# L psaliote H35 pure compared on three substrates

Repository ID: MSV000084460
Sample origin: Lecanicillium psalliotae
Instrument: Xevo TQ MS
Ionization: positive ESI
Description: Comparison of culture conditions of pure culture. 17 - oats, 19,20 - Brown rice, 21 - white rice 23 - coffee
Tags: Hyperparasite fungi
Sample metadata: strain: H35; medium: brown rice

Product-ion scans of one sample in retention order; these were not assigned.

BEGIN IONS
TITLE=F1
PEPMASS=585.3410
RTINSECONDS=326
168.1016 244
248.0901 45
426.3212 60
468.1991 179
469.1998 44
566.3098 999
567.3142 709
568.3213 188
569.3272 56
END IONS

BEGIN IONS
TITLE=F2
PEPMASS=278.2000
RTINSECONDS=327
133.1019 413
150.1276 491
201.0457 999
260.2377 824
END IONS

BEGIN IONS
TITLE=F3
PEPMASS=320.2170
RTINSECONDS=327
133.1012 70
208.1723 43
234.1470 178
243.2056 53
278.2473 999
279.2489 249
280.2596 81
302.2491 73
306.2420 45
320.2160 271
END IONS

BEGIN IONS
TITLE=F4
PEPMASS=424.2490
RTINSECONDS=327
277.2132 81
336.2507 56
362.2666 999
363.2686 231
406.2541 63
END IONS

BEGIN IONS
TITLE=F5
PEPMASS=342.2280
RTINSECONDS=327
248.1647 78
278.2477 424
279.2501 116
280.2628 44
282.2761 44
296.2576 999
297.2610 217
306.2401 45
324.2522 133
END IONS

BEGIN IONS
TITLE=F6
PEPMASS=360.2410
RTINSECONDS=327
81.0683 85
133.0995 87
190.0848 174
241.2189 152
247.1395 154
260.1644 111
264.1935 116
266.2463 351
278.2485 570
279.2538 98
280.2606 158
296.2572 999
297.2612 318
311.0882 109
314.2713 630
315.2741 107
316.2592 151
318.2401 84
324.2589 147
342.2630 688
343.2652 137
344.2239 107
349.0926 87
END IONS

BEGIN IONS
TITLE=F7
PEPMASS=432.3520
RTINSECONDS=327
114.0908 398
116.1056 167
174.1117 979
282.2810 169
296.1246 149
324.1215 209
332.1447 243
333.1705 230
354.3377 671
366.3332 177
372.3433 778
373.3504 276
374.2583 171
394.2029 237
396.3488 442
397.3485 149
402.1828 150
414.1928 168
414.3576 999
415.2505 218
415.3620 215
416.2144 256
417.2367 271
418.3117 159
END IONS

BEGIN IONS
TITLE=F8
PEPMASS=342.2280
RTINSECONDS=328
85.1017 79
115.0472 82
216.1079 64
231.0892 127
245.1154 55
248.1628 262
249.1656 89
258.0888 64
278.2468 711
279.2512 169
283.0920 68
288.0893 81
288.1640 72
289.0957 56
296.2586 999
297.2583 245
301.0782 63
324.1252 65
324.2452 123
324.2595 141
325.0689 74
325.2568 75
END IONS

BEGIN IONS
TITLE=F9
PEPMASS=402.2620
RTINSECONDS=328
126.0553 176
164.1093 137
278.2462 381
280.2645 192
282.2743 191
296.2566 532
314.2709 176
320.2584 308
324.2551 153
338.2714 158
341.2111 147
342.2634 430
346.1015 221
359.2270 145
361.2390 196
376.1901 170
384.0997 281
384.2726 999
385.1852 142
385.2747 293
387.2692 196
END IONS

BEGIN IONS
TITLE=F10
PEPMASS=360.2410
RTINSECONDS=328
190.0895 346
191.1420 188
203.1486 214
219.1385 218
247.1382 343
255.0626 187
264.1930 348
266.2468 287
278.2466 443
279.2426 180
287.0500 193
296.2568 999
311.0934 420
314.2692 702
316.2627 930
317.2701 298
318.0710 202
332.1351 209
342.2438 182
342.2643 403
343.2660 286
344.2289 225
END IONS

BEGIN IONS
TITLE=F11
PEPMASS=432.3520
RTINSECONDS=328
137.0583 306
144.0980 360
174.1111 719
290.2039 354
315.0763 351
332.1443 304
351.0857 335
372.3336 513
372.3556 424
373.2485 343
389.2053 338
391.2002 325
404.1775 378
414.2270 364
414.3556 999
416.1990 475
417.2368 422
418.2472 353
END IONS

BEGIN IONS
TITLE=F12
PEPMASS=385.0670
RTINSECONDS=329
255.0655 153
273.0749 167
278.2465 807
279.2529 111
283.0573 172
296.2581 618
297.2600 132
301.0717 411
308.2595 151
309.2581 115
311.0899 202
320.2578 999
321.2593 315
322.2662 126
329.0659 349
329.0980 148
339.0857 278
340.3209 129
342.2636 244
352.3182 139
355.0818 170
357.0860 131
357.1058 111
366.2645 276
367.0812 226
367.2657 114
368.1520 152
370.3329 191
END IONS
